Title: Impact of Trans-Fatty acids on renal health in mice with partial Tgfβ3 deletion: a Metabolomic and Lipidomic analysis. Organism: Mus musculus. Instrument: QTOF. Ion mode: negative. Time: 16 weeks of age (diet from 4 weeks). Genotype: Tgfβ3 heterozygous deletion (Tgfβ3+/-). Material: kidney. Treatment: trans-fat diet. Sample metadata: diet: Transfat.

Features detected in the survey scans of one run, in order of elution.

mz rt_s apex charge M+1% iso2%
646.856 1972 9.1e2 - - -
640.967 1972 8.4e2 - - -
896.953 1973 1.5e3 - - -
710.969 1973 1.4e3 - - -
104.955 1973 1.3e3 - - -
643.848 1973 1.2e3 - - -
1024.942 1973 1.1e3 - - -
149.008 1973 1.1e3 - - -
238.933 1973 1.1e3 - - -
224.029 1973 1.1e3 - - -
187.942 1973 9.9e2 - - -
562.969 1974 2.4e3 - - -
198.941 1974 2.1e3 - - -
474.980 1974 1.4e3 - - -
928.831 1974 1.1e3 - - -
182.898 1974 9.3e2 - - -
724.870 1975 3.1e3 - - -
802.813 1975 1.3e3 - - -
870.800 1975 1.0e3 - - -
224.998 1975 9.5e2 - - -
510.882 1975 8.9e2 - - -
742.954 1976 1.8e3 - - -
626.969 1976 1.6e3 - - -
213.015 1976 9.1e2 - - -
711.838 1976 9.0e2 - - -
860.845 1977 1.7e3 - - -
1036.991 1977 1.6e3 - - -
624.965 1977 1.3e3 - - -
157.010 1977 1.1e3 - - -
578.867 1977 9.4e2 - - -
371.901 1977 9.2e2 - - -
702.877 1977 9.1e2 - - -
89.025 1977 8.8e2 - - -
393.980 1977 8.4e2 - - -
760.966 1978 1.4e3 - - -
860.961 1978 1.1e3 - - -
99.945 1978 9.9e2 - - -
1064.806 1978 9.0e2 - - -
94.923 1978 8.4e2 - - -
792.859 1979 2.5e3 - - -
